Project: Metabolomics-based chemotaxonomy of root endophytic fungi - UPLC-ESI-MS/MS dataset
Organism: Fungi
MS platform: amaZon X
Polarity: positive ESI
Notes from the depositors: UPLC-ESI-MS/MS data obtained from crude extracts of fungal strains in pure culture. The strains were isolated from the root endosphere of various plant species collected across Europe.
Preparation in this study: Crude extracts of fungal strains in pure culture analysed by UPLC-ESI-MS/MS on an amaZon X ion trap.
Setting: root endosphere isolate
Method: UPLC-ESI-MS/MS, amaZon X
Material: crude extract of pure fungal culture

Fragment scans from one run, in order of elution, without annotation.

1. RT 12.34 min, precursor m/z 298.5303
above 20% of base peak: 279.0609 251.1154 166.1575 270.2933 280.1680 163.1595 198.9622 246.2405 193.9277 267.2718 214.9816 178.9826 278.0229
5-20%: 171.1272

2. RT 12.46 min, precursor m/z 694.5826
above 20% of base peak: 692.3199 675.1519 676.2004 675.4578 674.1975 653.2308 676.4770 362.9929 505.1651 657.2219 677.4507 572.3060
5-20%: 634.4032 465.2348

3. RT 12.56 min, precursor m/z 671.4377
above 20% of base peak: 310.0587 311.0549 341.0961
5-20%: 236.0549 299.0780 295.0256 220.1423 295.9883
below 5%: 280.9956 219.0010 300.0217 312.0494 413.3133 393.4367

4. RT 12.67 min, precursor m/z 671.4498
above 20% of base peak: 310.0260 292.0219 341.0474 311.1049 653.4206 652.4373 299.0374 635.3657 353.0830
5-20%: 651.4064 669.3908 293.0450 633.3967 295.0471

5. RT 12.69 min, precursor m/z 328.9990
above 20% of base peak: 185.1206 311.2057 145.0825 299.1786 199.1410 171.0940 159.1146 117.0912 129.1168 131.0424 187.1730 157.0794 200.1563 143.0528

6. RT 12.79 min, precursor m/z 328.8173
above 20% of base peak: 185.1105 299.2236 117.0636 171.1327 129.0820 199.1027 145.0864 143.1159 131.0956 173.1400 187.1731 157.0823 311.1767 200.0869

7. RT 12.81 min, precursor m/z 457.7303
above 20% of base peak: 366.4142 212.2076 367.4485
5-20%: 438.3513
below 5%: 213.2144 440.3658 415.1337 441.2285 439.2260 223.2071 413.2106

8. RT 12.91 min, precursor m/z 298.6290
above 20% of base peak: 270.2735 279.2271 255.0537 169.1135 295.8041 201.1154 172.9609 225.2403 235.2094 186.1874 277.2129 265.1782 167.1157 128.0521

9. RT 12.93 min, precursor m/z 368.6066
above 20% of base peak: 324.3242 173.0768 283.3042 159.0204 201.0625 321.2386 349.2725 205.0493 245.1448 241.2424 306.9908 327.3380 165.0850 327.1469

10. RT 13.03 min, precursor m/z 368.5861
above 20% of base peak: 324.3430
5-20%: 229.1211 159.1156 352.2873 349.1985 309.2402 252.0218 237.0842 327.1149 331.1468 281.0504 242.9593 220.1454 205.1465

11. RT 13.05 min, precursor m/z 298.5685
above 20% of base peak: 279.1725 261.0983 161.0844 199.0665
5-20%: 208.0530 209.1976 255.1257 282.1465 185.1239 243.2093 173.1910 241.1087 280.2426 208.8973

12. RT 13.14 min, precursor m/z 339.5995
above 20% of base peak: 321.2938 303.3074
5-20%: 255.1959 227.1554 322.2840 241.1265 185.1395 213.1366 191.1850 304.2701
below 5%: 283.2071 209.1761 163.0335 269.1865

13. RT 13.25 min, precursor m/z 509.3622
above 20% of base peak: 493.3188 197.0407 195.0535 491.3081
5-20%: 494.4173 229.0055 365.2885 492.2472 463.3477 418.2972 328.1926 313.0996 448.2799 343.1793

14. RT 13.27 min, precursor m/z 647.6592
above 20% of base peak: 611.3832 441.2614 385.1714 612.3195 527.3655 591.3472 629.2863
5-20%: 442.2386 628.0991 565.1969 630.4055 613.2655 234.9786 503.2856

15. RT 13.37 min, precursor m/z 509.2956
above 20% of base peak: 327.2592 491.2884 329.3127 363.1360 181.0491 493.2913 283.1149 328.1649 465.3081 344.1936 426.1511 254.3077 227.0674 292.1337

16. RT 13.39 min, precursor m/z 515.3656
above 20% of base peak: 395.2137 496.3039 507.2684 283.2609 256.2721 284.2247 481.2827 497.3259 228.2255 499.2637 459.2414 507.0211 498.4266 240.2140

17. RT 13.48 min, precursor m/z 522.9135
above 20% of base peak: 211.0665 209.0285 267.0896
5-20%: 463.2001 313.1838 265.1273 268.1171 210.0299 504.4554 314.1782
below 5%: 505.3737 403.1482 503.2683 319.0196

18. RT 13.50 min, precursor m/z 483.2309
above 20% of base peak: 227.0672
5-20%: 171.0925 189.0722 228.0936
below 5%: 153.1233 135.1206 238.9937

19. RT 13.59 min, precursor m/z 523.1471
above 20% of base peak: 211.0826 267.1418 507.3403 486.8036 463.2382 294.1473 505.3782 477.2629 319.1509 209.9921 339.2720 208.9702 461.2109 313.2983

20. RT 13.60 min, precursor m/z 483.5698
above 20% of base peak: 227.0943
5-20%: 171.0951 228.0702 465.2787 394.1594 283.0631 466.2114 189.1729 190.1258 467.1012 467.3876 437.4889 447.2398
below 5%: 256.2719

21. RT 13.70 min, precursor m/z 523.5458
above 20% of base peak: 211.1500 382.1788 505.2162 463.2703 359.2835 506.3756 341.3166 423.2983 478.2406 480.2967 504.4785 327.2026 330.0704 253.0333

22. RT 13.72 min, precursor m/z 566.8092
above 20% of base peak: 341.2909 387.2384 388.2265 387.7729 551.3251 342.2688
5-20%: 507.2323 550.4058 386.2718 549.4650 388.7360 417.2006 519.3232 433.3278

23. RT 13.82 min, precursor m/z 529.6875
above 20% of base peak: 510.3610 512.3986 485.3816 491.4273 228.2406 457.1902 474.3969 512.2146 369.3030 400.9986 511.3345 486.1683 341.3251 472.1469

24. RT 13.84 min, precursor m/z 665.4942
above 20% of base peak: 505.2861 477.2768 409.1372 491.2790 506.3152 478.2787
5-20%: 410.1810 492.2774 249.0736 227.0804 607.2773 213.0474 211.0365 491.4234

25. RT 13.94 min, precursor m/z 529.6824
above 20% of base peak: 360.3781 511.3667 512.2517 510.1745 361.4278 510.3902 349.1550 513.2262 357.2099 489.1177 343.1431 511.0628 512.4366 484.4003

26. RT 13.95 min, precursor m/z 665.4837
above 20% of base peak: 607.3154 663.3379 608.3572 551.2852 505.3114 409.1325 477.3478
5-20%: 552.2280 283.2216 663.5291 491.4109 495.1857 543.3411 227.1039

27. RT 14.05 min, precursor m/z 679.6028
above 20% of base peak: 505.3094 491.2961 423.1714 506.3275 492.3757
5-20%: 227.0887 424.1388 507.2898 213.1429 519.3716 249.0612 235.1654
below 5%: 479.3108 211.0609

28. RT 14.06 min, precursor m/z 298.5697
above 20% of base peak: 261.1417 270.2702 279.1873 227.2407 243.2094 189.0846 253.0844 222.0531 271.0842 195.0844 168.1157 263.1159 137.9280 278.7733

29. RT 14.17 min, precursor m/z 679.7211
above 20% of base peak: 505.3226 491.2863 423.1823 506.3425 661.3439 677.4359
5-20%: 424.0627 607.3760 235.1071 662.4732 213.1553 492.1272 609.3596 633.4040

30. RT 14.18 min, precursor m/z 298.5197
above 20% of base peak: 187.0529 279.2054 253.0531 279.8717 268.2184 213.0392 211.0212 239.0529 250.9595 270.2755 236.0225 229.1470 280.1925 265.2407

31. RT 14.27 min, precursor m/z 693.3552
above 20% of base peak: 505.3099 437.1398 506.2726
5-20%: 249.0606 227.0968 210.9986
below 5%: 438.1535 506.4105 309.3425 483.3153 570.3655 691.2895 486.2405 193.9282

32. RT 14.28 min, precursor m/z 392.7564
above 20% of base peak: 148.9982 279.0252 166.9906 281.1689
5-20%: 260.8635 113.0327 150.0391 269.1124 281.2893
below 5%: 279.8459 260.1237 259.8609 376.4259 261.8714

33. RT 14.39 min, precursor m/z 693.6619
above 20% of base peak: 505.3042 437.1881 506.3045 691.3934
5-20%: 211.0871 438.1805 227.1155 249.0399 675.2913 571.3446 519.2609 435.1852 572.3240
below 5%: 520.4370

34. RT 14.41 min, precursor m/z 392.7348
above 20% of base peak: 149.0112 279.0800
5-20%: 166.9960 281.1347 259.7684 260.8296 149.9968 195.1136 375.3363
below 5%: 134.0555 374.3972 261.0276 196.1132 305.1950

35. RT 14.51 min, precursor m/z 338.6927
above 20% of base peak: 303.2659 321.2783 304.2508
5-20%: 149.1343 163.1730 135.1438 121.1026 322.3377 320.1557 181.1241 111.0479 225.0457 268.1970 226.2357

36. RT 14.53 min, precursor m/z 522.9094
above 20% of base peak: 298.3219 270.2682 299.3573
5-20%: 268.2949 477.4028 349.1466 453.2596 265.0939 465.3153 364.2705 477.1623 513.7405 506.0304 505.3832

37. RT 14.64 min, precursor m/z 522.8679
above 20% of base peak: 298.3043 270.2796 465.3890 297.2549 477.3558 504.4331
5-20%: 299.3277 505.4258 379.2124 322.1245 407.2639 479.3235 271.3243 305.1636

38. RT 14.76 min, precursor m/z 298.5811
above 20% of base peak: 240.2405 279.2310 209.0843 133.1159 269.2402
5-20%: 268.2403 177.0212 253.9594 166.1728
below 5%: 182.1430 159.1738

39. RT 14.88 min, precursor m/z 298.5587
above 20% of base peak: 253.1279 279.2405 250.7674 241.0836
5-20%: 283.1729

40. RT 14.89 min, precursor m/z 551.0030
above 20% of base peak: 298.3356 535.4142
5-20%: 299.3642 395.2076 533.2798 507.2287 505.4049
below 5%: 517.3970 393.0885 340.9962 419.2437 461.3346 447.4909 477.3664

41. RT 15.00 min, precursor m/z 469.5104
above 20% of base peak: 451.3140 452.3272 422.2417 451.0113 283.0752 325.2361 413.1513
5-20%: 450.3631 410.2238 313.1085 226.9710 435.2718 467.4411 453.2404

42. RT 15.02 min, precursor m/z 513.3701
above 20% of base peak: 495.2943 327.1176 255.1411 494.3642 457.2548 283.1823
5-20%: 511.3733 477.2078 476.1484 496.2409 469.3694 328.1389 256.2172 443.2603

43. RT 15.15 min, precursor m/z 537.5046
above 20% of base peak: 255.0401 520.3757 493.2733 401.3463 226.9658 519.2008 491.1406 497.2662 518.2982 491.3589 213.1037
5-20%: 256.0858 535.2791 401.1454

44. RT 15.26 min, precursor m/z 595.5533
above 20% of base peak: 313.1517 255.1317
5-20%: 271.1312 314.1266 213.0673
below 5%: 256.0869 272.1139 551.2964 273.0464 509.1937

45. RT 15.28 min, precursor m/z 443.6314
above 20% of base peak: 399.2243 385.2549 425.2388 427.3195 426.1630 261.0579 247.2070 409.2305 383.2957 363.0141 323.1940 211.0374 397.2209 398.1146

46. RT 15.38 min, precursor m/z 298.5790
above 20% of base peak: 270.3257 281.0214 253.0211 268.2090 243.1468 137.1806 214.1455 236.8657 209.1463
5-20%: 206.8642 154.1427

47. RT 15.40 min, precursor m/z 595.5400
above 20% of base peak: 313.1627 255.1275 314.1490
5-20%: 271.1271 576.3965 509.1608 315.1788
below 5%: 256.0891 577.4366 551.3195 549.2716 273.1276 526.3549 561.4553

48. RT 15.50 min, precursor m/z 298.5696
above 20% of base peak: 268.3031 183.2094 254.2100 100.1156
5-20%: 124.0729 158.1354

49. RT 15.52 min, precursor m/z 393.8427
above 20% of base peak: 268.1346 269.1478 267.1401
5-20%: 335.2921 199.1105 309.2105 211.1730 251.1956 323.2658 134.1447 375.2731
below 5%: 270.2047 241.0745 213.1007

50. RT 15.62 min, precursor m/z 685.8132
above 20% of base peak: 429.1375 651.3639 367.0553 513.3031 571.3340 641.2212 557.4591 670.2091 419.0234 684.2854 527.3657 668.3347 406.0843 314.7402

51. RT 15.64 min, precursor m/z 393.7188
above 20% of base peak: 268.1425 269.1428 267.1412
5-20%: 335.2300 211.1436 251.1053 134.0921 199.0990 322.2325 377.2158 323.2992
below 5%: 249.1096 309.1853 291.2687

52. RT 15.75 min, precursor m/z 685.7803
above 20% of base peak: 683.3350 429.2454 611.3872 613.3612 371.1872 429.4203 649.4657 515.2649 667.4798 429.0096 597.2482 612.3123 329.1286 638.2154

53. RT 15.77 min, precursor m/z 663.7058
above 20% of base peak: 607.3107 551.2913 552.2720 608.2933 495.2404
5-20%: 496.2018 661.4808 489.3026 543.3356
below 5%: 549.3027 405.2063 497.2202 607.8147 481.1860

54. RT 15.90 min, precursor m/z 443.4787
above 20% of base peak: 385.2401 399.2130 427.2583 425.3010 424.2971 261.1402 426.2993 397.1650 247.1673 398.2259 316.2568 371.1534 387.2230 384.2533

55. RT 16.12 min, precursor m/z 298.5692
above 20% of base peak: 242.3028 254.1783 254.9907 253.1469 211.0748 204.0800
5-20%: 275.8859

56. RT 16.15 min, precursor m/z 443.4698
above 20% of base peak: 261.0547 427.1920 441.3720 385.2351 423.3487 382.2705 309.2585 383.2852 367.2744 276.1119 267.1232 397.1906 226.8515 211.1038

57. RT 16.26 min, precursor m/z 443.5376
above 20% of base peak: 261.0756 399.1493 385.2175 425.2899 427.2877 424.2101 367.3383 383.2621 311.2786 259.0510 365.2722 135.1402 315.1862
5-20%: 177.0989

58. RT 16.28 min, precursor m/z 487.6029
above 20% of base peak: 429.3112 305.0830 264.1945 485.3358 471.3166 441.2123 469.3941 165.0795 261.1229 439.3973
5-20%: 415.3214 147.1569 329.2763 420.8256

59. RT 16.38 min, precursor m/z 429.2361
above 20% of base peak: 311.3058 309.2409
5-20%: 261.1073 371.1663 147.0830 324.3151 427.3924 301.2034 411.3229 409.2068 315.0305 329.1849 310.2391 345.2098

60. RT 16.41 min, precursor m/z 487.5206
above 20% of base peak: 305.0808 485.3860 429.2624 470.3607 471.1891 441.2392 468.3058 264.0866 315.1013 430.3445 442.2448 431.2343 440.2597 303.1332

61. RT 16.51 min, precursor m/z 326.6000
above 20% of base peak: 186.1887
5-20%: 187.2089 271.0156 184.2378
below 5%: 156.0487 269.0449 324.2283 181.1782 270.0054 185.1468 308.0848 267.2405 297.0945

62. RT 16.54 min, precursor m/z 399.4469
above 20% of base peak: 299.0779 147.0530 198.9602 300.1398 296.2673 297.2682 142.9211 327.1667 289.2719 342.2034 199.1108 341.1494 119.0947 380.2001

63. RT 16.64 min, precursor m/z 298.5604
above 20% of base peak: 254.2404 273.4280

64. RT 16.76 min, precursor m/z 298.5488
above 20% of base peak: 269.2715 219.0529 270.2347 138.1106
5-20%: 181.0821 283.2719

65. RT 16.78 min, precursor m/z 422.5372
above 20% of base peak: 336.2371 337.2473 134.0806
5-20%: 350.2896 148.0976 351.2924 322.1973 377.2695 378.2854 195.0512 321.1586
below 5%: 296.1945 338.2839 364.1902

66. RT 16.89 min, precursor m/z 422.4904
above 20% of base peak: 336.2692 337.2613
5-20%: 148.0930 134.0814 351.2510 377.2819 350.2689 321.0900 195.0913 322.2543
below 5%: 323.1549 162.1646 149.1435 364.3528

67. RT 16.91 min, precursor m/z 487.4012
above 20% of base peak: 471.2263 485.3928 305.0806 441.2192 429.2487 469.1765 468.3132 197.0692 246.1587 407.2419 428.2234 175.1466 213.1467 264.0811

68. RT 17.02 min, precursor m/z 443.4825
above 20% of base peak: 385.1929 399.1731 261.0616 383.2901 323.2060 427.2074 424.2135 247.0607 204.9953 386.2321 131.1683 426.8361 407.1162 387.1203

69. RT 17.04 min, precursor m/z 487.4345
above 20% of base peak: 429.2709 305.1418 397.2164 264.2040 471.0532 471.3049 470.1889 485.2183 443.2374 485.4281 441.3568 233.2406 428.3523 442.1377

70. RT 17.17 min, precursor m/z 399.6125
above 20% of base peak: 299.1187 311.2601 147.0511 341.2208 198.9882 217.1396 359.0556 380.3174 283.2720 381.3304
5-20%: 300.1548 296.2374 310.3278 184.2311

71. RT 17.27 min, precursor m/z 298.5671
above 20% of base peak: 116.1045 270.2914 268.2402 279.2718
5-20%: 186.2092 252.0828 263.2055 177.0802

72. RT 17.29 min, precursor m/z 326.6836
above 20% of base peak: 186.2294
5-20%: 187.2328 184.1535
below 5%: 271.1156 265.0709 158.9350 250.8660 310.3234 283.1920 268.2057 295.1134 297.0564 152.9115

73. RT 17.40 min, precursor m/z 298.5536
above 20% of base peak: 236.1467 268.2095 226.0200 253.8636 278.1767 252.7673
5-20%: 124.8848

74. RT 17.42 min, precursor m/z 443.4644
above 20% of base peak: 261.1008 385.3228 427.0988 306.8135 425.2993 357.0424 397.2197 311.2452 426.2128 399.1872 383.1983 315.1124 441.1690 229.1100

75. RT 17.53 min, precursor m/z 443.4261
above 20% of base peak: 385.2655 261.1018 399.2101 425.2730 397.2327 441.3441 423.3967 315.0654 357.1481 387.2053 398.2640 316.1236 306.7370 391.9111

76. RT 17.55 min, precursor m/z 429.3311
above 20% of base peak: 311.3182 309.2410
5-20%: 371.2664 301.0944 146.9982 310.2178 409.3046 324.2708 287.1095 370.9972 261.1088 383.1279 316.1036 325.3405

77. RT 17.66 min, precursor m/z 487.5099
above 20% of base peak: 264.0911 441.1877 439.3050 305.1611 265.0999 471.3902 345.3319 444.4877 470.4172 367.2976 450.0532 352.7925 404.0465 303.1558

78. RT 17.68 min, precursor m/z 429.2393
above 20% of base peak: 311.2623 309.2702
5-20%: 371.1607 409.2044 301.0347 411.2682 261.0420 147.0217 310.3121 324.2838 329.2723 387.0471 343.2101 315.0471

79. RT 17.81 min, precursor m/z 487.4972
above 20% of base peak: 471.3666 465.3670 315.1720 367.2350 359.1195 441.5286 430.3296 399.0876 429.1835 305.1560 475.7097 451.3770 440.1761 469.2958

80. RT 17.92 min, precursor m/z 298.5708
above 20% of base peak: 285.9280 198.9489 259.3031 179.9594 280.0223 279.1465 275.9911 130.1157 251.2026 142.9905 200.0547 198.1782 229.2402 256.1466

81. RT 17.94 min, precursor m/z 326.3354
above 20% of base peak: 186.2146
5-20%: 187.1966 303.7291 319.0532 184.1478 304.7725 277.1155 214.8391 281.1089
below 5%: 185.0529 244.8045 267.1471 201.9905 298.8364

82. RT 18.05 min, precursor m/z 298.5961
above 20% of base peak: 279.2771 280.1416 268.2191 281.2402 287.7406 186.9594 268.8342 253.9282 234.0531 263.1468 102.0760
5-20%: 282.2739 239.1155 139.0844

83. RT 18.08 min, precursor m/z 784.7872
above 20% of base peak: 599.5092 779.4637 763.3167 769.5283 721.1010 443.0986 776.6158 747.9313 741.4641 739.4930 702.6151 701.4755 722.4586 626.0353

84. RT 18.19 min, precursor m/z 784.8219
above 20% of base peak: 764.6255 750.0512 703.3540 765.2999 531.4906 742.5955 737.1301 522.0540 599.1943 721.6897 747.5319 761.7207 593.0580 373.9660

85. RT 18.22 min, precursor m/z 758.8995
above 20% of base peak: 740.6475 739.4094 711.9824 657.5231 665.3234 738.2953 325.3742 698.1469 741.4370 737.7014 756.7262 502.8954 675.4623 679.7726

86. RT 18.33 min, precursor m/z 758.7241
above 20% of base peak: 712.9516 738.6325 749.3775 717.3845 711.7434 698.3281 712.3896 724.3276 710.6855 697.8156 680.1495 750.3969 269.0538 434.0531

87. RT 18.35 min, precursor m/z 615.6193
above 20% of base peak: 597.4209 596.3511 568.5768 523.4543 598.3031 534.3394 567.7570 415.2037 540.1883
5-20%: 578.8416 536.0665 474.3214 343.3138 470.3657

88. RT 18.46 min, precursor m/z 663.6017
above 20% of base peak: 543.3617 607.3041 551.2339 544.4191
5-20%: 552.2611 608.3466 495.2660 496.3463 545.3636 559.2581
below 5%: 551.3496 577.3920 549.3002 583.3254

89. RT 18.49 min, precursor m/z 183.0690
above 20% of base peak: 141.9717 163.0048 164.9285
5-20%: 161.2103 179.8033 135.0215 160.1287 142.9878
below 5%: 155.0500

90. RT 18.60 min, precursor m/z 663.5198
above 20% of base peak: 543.3258 607.3169 551.2255 552.2504
5-20%: 544.3271 495.2336 608.2819 496.2525 617.4759 481.1732 611.4717 583.2455 627.0955 615.7822

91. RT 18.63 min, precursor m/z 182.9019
above 20% of base peak: 159.8057 158.1067 142.0064 124.9592 140.9574 157.8342 161.8336 163.9046 147.0845 163.1467 145.1787 121.1153 113.0518 111.1037
